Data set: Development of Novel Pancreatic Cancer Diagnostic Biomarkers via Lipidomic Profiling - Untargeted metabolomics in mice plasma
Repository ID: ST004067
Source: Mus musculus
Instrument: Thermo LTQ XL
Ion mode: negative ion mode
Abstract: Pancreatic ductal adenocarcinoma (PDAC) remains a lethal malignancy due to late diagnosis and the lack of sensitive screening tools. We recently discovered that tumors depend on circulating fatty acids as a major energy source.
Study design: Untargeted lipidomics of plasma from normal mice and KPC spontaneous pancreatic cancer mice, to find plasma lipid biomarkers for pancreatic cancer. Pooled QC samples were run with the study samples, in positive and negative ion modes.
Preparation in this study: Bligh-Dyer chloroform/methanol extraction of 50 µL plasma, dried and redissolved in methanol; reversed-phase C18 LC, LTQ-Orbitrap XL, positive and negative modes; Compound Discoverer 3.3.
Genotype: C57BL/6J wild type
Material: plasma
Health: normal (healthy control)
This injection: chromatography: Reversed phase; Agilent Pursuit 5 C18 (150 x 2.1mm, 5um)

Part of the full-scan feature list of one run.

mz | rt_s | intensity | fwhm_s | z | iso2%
684.609 | 578 | 1.1e5 | 11 | 1 | -
115.574 | 581 | 4.1e4 | 6 | - | -
854.667 | 581 | 7.7e4 | 11 | 1 | -
710.625 | 582 | 1.0e5 | 9 | 1 | -
215.008 | 582 | 7.1e4 | 21 | - | -
112.985 | 586 | 4.0e5 | 60 | - | -
115.586 | 586 | 4.8e4 | 6 | - | -
187.133 | 586 | 4.1e4 | 5 | - | -
139.006 | 593 | 6.4e4 | 56 | - | -
271.226 | 593 | 4.4e4 | 62 | - | -
341.304 | 593 | 2.9e4 | 11 | - | -
571.499 | 594 | 1.3e5 | 9 | - | -
172.981 | 594 | 9.7e4 | 6 | - | -
299.257 | 594 | 4.8e4 | 32 | - | -
285.242 | 594 | 4.4e4 | 64 | - | -
257.210 | 594 | 4.3e4 | 64 | - | -
678.599 | 594 | 4.1e4 | 6 | - | -
243.195 | 594 | 4.0e4 | 63 | - | -
313.273 | 594 | 3.9e4 | 19 | - | -
327.288 | 594 | 3.9e4 | 30 | - | -
201.148 | 594 | 3.6e4 | 30 | - | -
572.502 | 595 | 5.0e4 | 9 | - | -
187.133 | 596 | 3.4e4 | 6 | - | -
316.946 | 599 | 8.4e4 | 42 | - | -
384.932 | 599 | 3.3e4 | 14 | - | -
248.959 | 607 | 1.6e5 | 44 | - | -
180.972 | 607 | 9.1e4 | 57 | - | -
154.973 | 608 | 5.3e4 | 59 | - | -
102.956 | 608 | 3.7e4 | 27 | - | -
238.930 | 608 | 2.6e4 | 14 | - | -
138.019 | 612 | 2.1e4 | 23 | - | -
172.966 | 614 | 1.2e5 | 63 | - | -
115.581 | 618 | 1.9e4 | 6 | - | -
174.961 | 619 | 1.9e4 | 6 | - | -
186.981 | 620 | 5.0e4 | 11 | - | -
102.975 | 620 | 1.8e4 | 6 | - | -
239.065 | 622 | 2.2e4 | 21 | - | -
857.669 | 622 | 9.1e4 | 16 | 1 | -
831.653 | 622 | 3.4e4 | 14 | - | -
93.633 | 622 | 1.9e4 | 3 | - | -
77.388 | 622 | 1.9e4 | 5 | - | -
115.595 | 623 | 2.5e4 | 5 | - | -
698.625 | 626 | 1.0e5 | 10 | 1 | -
115.587 | 627 | 2.8e4 | 3 | - | -
669.573 | 627 | 2.1e4 | 15 | - | -
171.019 | 629 | 2.0e4 | 15 | - | -
243.195 | 633 | 2.8e4 | 10 | - | -
201.148 | 633 | 2.1e4 | 7 | - | -
115.583 | 636 | 2.5e4 | 6 | - | -
271.226 | 637 | 2.5e4 | 11 | - | -
666.599 | 641 | 1.9e5 | 11 | 1 | -
212.978 | 642 | 2.9e4 | 5 | - | -
692.614 | 644 | 3.9e5 | 12 | 1 | 11
682.586 | 644 | 9.9e4 | 11 | 1 | -
656.570 | 644 | 4.3e4 | 10 | - | -
229.179 | 651 | 3.3e4 | 73 | - | -
243.195 | 651 | 3.0e4 | 49 | - | -
201.148 | 651 | 2.6e4 | 17 | - | -
313.273 | 658 | 2.9e4 | 32 | - | -
306.917 | 663 | 2.7e4 | 26 | - | -
172.981 | 665 | 6.5e4 | 4 | - | -
299.257 | 665 | 3.2e4 | 47 | - | -
172.966 | 674 | 7.3e4 | 9 | - | -
285.241 | 674 | 3.3e4 | 51 | - | -
271.226 | 674 | 2.8e4 | 47 | - | -
327.288 | 674 | 2.5e4 | 30 | - | -
712.640 | 681 | 9.9e4 | 11 | 1 | -
257.210 | 681 | 3.3e4 | 55 | - | -
186.981 | 687 | 2.5e4 | 12 | - | -
680.615 | 697 | 1.1e5 | 14 | 1 | -
670.587 | 703 | 3.8e4 | 9 | - | -
599.530 | 707 | 2.2e5 | 10 | 1 | -
243.195 | 707 | 2.8e4 | 10 | - | -
306.917 | 717 | 5.1e4 | 48 | - | -
174.955 | 717 | 3.4e4 | 52 | - | -
271.226 | 717 | 2.9e4 | 8 | - | -
138.019 | 717 | 2.8e4 | 42 | - | -
104.953 | 717 | 2.4e4 | 18 | - | -
238.930 | 724 | 6.5e4 | 46 | - | -
157.011 | 724 | 6.4e4 | 88 | - | -
299.257 | 724 | 2.5e4 | 10 | - | -
859.683 | 742 | 2.9e4 | 16 | - | -
186.981 | 742 | 2.8e4 | 19 | - | -
172.966 | 743 | 1.2e5 | 84 | - | -
201.148 | 743 | 2.2e4 | 10 | - | -
173.117 | 745 | 4.2e4 | 144 | - | -
613.545 | 745 | 2.4e4 | 3 | - | -
299.257 | 749 | 2.7e4 | 25 | - | -
243.195 | 750 | 3.4e4 | 40 | - | -
257.210 | 750 | 3.2e4 | 55 | - | -
229.179 | 750 | 3.1e4 | 59 | - | -
271.226 | 750 | 2.9e4 | 33 | - | -
313.272 | 750 | 2.6e4 | 5 | - | -
201.148 | 750 | 2.6e4 | 8 | - | -
285.241 | 752 | 3.2e4 | 48 | - | -
694.630 | 767 | 2.7e5 | 14 | 1 | 11
684.602 | 767 | 8.7e4 | 13 | 1 | -
238.930 | 767 | 4.6e4 | 49 | - | -
173.117 | 784 | 3.1e4 | 19 | - | -
271.226 | 784 | 2.8e4 | 70 | - | -
257.210 | 784 | 2.8e4 | 245 | - | -
313.273 | 784 | 2.6e4 | 80 | - | -
327.288 | 784 | 2.5e4 | 19 | - | -
172.966 | 795 | 5.4e4 | 32 | - | -
299.257 | 812 | 3.0e4 | 201 | - | -
285.241 | 815 | 3.0e4 | 245 | - | -
172.966 | 817 | 5.4e4 | 5 | - | -
452.920 | 825 | 1.9e4 | 4 | - | -
115.524 | 829 | 2.5e4 | 4 | - | -
229.179 | 830 | 2.5e4 | 77 | - | -
327.288 | 835 | 2.2e4 | 6 | - | -
172.966 | 836 | 4.8e4 | 27 | - | -
173.044 | 836 | 2.1e4 | 9 | - | -
140.994 | 850 | 2.3e4 | 108 | - | -
627.561 | 851 | 9.3e4 | 14 | 1 | -
243.195 | 851 | 2.3e4 | 103 | - | -
172.966 | 855 | 5.2e4 | 14 | - | -
271.226 | 855 | 2.4e4 | 102 | - | -
229.179 | 874 | 2.3e4 | 25 | - | -
172.982 | 875 | 4.4e4 | 11 | - | -
172.966 | 875 | 4.8e4 | 27 | - | -
313.273 | 883 | 2.0e4 | 16 | - | -
172.982 | 889 | 4.5e4 | 7 | - | -
242.942 | 896 | 2.7e4 | 99 | - | -
313.272 | 902 | 2.1e4 | 5 | - | -
172.983 | 903 | 4.3e4 | 7 | - | -
172.966 | 915 | 4.4e4 | 10 | - | -
243.195 | 915 | 2.1e4 | 23 | - | -
229.179 | 916 | 2.3e4 | 16 | - | -
313.272 | 922 | 1.9e4 | 3 | - | -
172.982 | 923 | 4.3e4 | 8 | - | -
452.919 | 934 | 2.6e4 | 5 | - | -
313.272 | 934 | 2.5e4 | 13 | - | -
243.195 | 934 | 2.2e4 | 4 | - | -
229.179 | 936 | 1.8e4 | 12 | - | -
115.568 | 947 | 2.4e4 | 5 | - | -
452.920 | 949 | 2.1e4 | 16 | - | -
172.984 | 949 | 3.9e4 | 8 | - | -
229.179 | 952 | 1.9e4 | 8 | - | -
138.019 | 957 | 1.7e4 | 4 | - | -
452.920 | 968 | 2.9e4 | 8 | - | -
271.226 | 970 | 2.4e4 | 47 | - | -
243.195 | 973 | 2.1e4 | 13 | - | -
172.982 | 977 | 4.3e4 | 7 | - | -
229.179 | 985 | 1.8e4 | 7 | - | -
452.920 | 986 | 2.1e4 | 13 | - | -
172.966 | 990 | 4.5e4 | 14 | - | -
172.966 | 1000 | 4.1e4 | 7 | - | -
452.919 | 1002 | 2.1e4 | 7 | - | -
229.180 | 1002 | 2.0e4 | 13 | - | -
243.195 | 1002 | 1.9e4 | 18 | - | -
271.226 | 1012 | 1.8e4 | 3 | - | -
299.257 | 1019 | 1.9e4 | 7 | - | -
96.960 | 1022 | 2.8e4 | 31 | - | -
139.006 | 1025 | 9.5e4 | 35 | - | -
218.971 | 1037 | 3.3e4 | 16 | - | -
172.966 | 1038 | 6.5e4 | 46 | - | -
129.975 | 1043 | 4.3e4 | 21 | - | -
112.985 | 1052 | 1.7e6 | 17 | - | -
248.959 | 1052 | 1.1e6 | 16 | - | -
316.946 | 1052 | 6.8e5 | 14 | - | -
180.972 | 1052 | 5.6e5 | 14 | - | -
154.973 | 1052 | 3.3e5 | 14 | - | -
384.932 | 1052 | 2.7e5 | 14 | - | -
452.920 | 1052 | 1.1e5 | 12 | - | -
128.974 | 1052 | 1.1e5 | 15 | - | -
310.929 | 1056 | 1.9e5 | 15 | - | -
294.951 | 1056 | 1.2e5 | 10 | - | -
306.917 | 1056 | 7.0e4 | 35 | - | -
242.942 | 1057 | 3.8e5 | 21 | - | -
226.965 | 1057 | 2.2e5 | 14 | - | -
378.916 | 1057 | 1.3e5 | 11 | - | -
238.930 | 1057 | 8.4e4 | 35 | - | -
158.950 | 1060 | 5.2e4 | 3 | - | -
174.955 | 1063 | 1.5e6 | 15 | - | -
158.978 | 1063 | 4.7e5 | 12 | 1 | 55
262.935 | 1063 | 1.0e5 | 6 | - | -
144.999 | 1063 | 7.0e4 | 5 | - | -
139.006 | 1063 | 5.8e4 | 75 | - | -
304.912 | 1064 | 3.3e5 | 7 | - | -
189.007 | 1064 | 2.4e5 | 10 | - | -
288.934 | 1064 | 2.3e5 | 6 | - | -
164.926 | 1064 | 1.2e5 | 15 | - | -
146.960 | 1064 | 5.7e4 | 10 | - | -
130.983 | 1064 | 5.1e4 | 4 | - | -
129.975 | 1078 | 4.3e4 | 58 | - | -
129.975 | 1144 | 2.5e4 | 6 | - | -
218.981 | 1151 | 2.6e4 | 8 | - | -
184.950 | 1161 | 2.3e4 | 7 | - | -
378.916 | 1192 | 2.6e4 | 11 | - | -
